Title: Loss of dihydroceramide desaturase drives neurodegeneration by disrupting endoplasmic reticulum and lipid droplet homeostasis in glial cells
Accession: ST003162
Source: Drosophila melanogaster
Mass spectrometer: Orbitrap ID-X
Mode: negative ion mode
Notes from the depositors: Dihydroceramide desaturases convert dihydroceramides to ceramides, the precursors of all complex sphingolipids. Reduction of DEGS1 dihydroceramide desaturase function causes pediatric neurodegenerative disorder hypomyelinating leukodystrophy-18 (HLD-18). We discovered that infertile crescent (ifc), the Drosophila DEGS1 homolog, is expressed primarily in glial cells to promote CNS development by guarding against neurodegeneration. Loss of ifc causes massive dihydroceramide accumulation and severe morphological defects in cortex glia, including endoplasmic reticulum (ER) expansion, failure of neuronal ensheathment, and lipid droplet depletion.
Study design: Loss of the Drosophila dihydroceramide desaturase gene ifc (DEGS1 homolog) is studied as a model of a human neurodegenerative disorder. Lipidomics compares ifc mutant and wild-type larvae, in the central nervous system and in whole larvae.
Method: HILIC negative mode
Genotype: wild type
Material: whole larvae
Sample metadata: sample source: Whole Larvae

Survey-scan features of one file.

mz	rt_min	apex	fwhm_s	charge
202.079	5.04	2.4e5	9	-
119.050	5.05	9.9e5	3	1
361.140	5.06	5.7e5	6	-
362.145	5.06	2.4e5	7	1
180.067	5.07	6.1e7	3	1
114.056	5.08	1.1e6	2	-
93.009	5.08	2.7e5	3	-
89.024	5.08	2.6e5	3	-
216.043	5.08	2.1e5	2	-
119.050	5.10	1.1e6	6	-
180.071	5.10	4.5e5	5	-
181.064	5.10	2.3e5	8	-
94.981	5.10	5.5e5	3	-
163.040	5.11	1.3e6	9	1
93.035	5.11	5.1e5	8	-
182.071	5.11	3.7e5	9	1
341.171	5.12	3.6e5	7	1
522.247	5.12	2.7e5	7	1
182.073	5.12	2.5e5	8	1
119.050	5.16	5.6e5	2	-
164.039	5.18	7.7e5	8	-
94.981	5.18	6.4e5	7	-
93.010	5.20	2.6e5	3	-
94.981	5.22	5.9e5	1	-
94.981	5.28	6.1e5	2	-
89.025	5.28	2.0e5	2	-
89.024	5.30	2.2e5	2	-
94.981	5.32	7.0e5	4	-
124.007	5.33	3.4e5	2	-
89.024	5.35	4.7e5	3	-
360.129	5.35	2.3e5	8	-
101.024	5.35	3.3e5	4	-
114.056	5.35	2.7e5	2	-
143.035	5.36	2.6e5	3	-
101.024	5.37	3.7e5	3	-
113.024	5.37	3.6e5	4	-
94.981	5.39	6.5e5	2	-
367.105	5.39	5.7e5	11	1
93.010	5.39	2.9e5	2	-
124.007	5.40	1.5e6	3	-
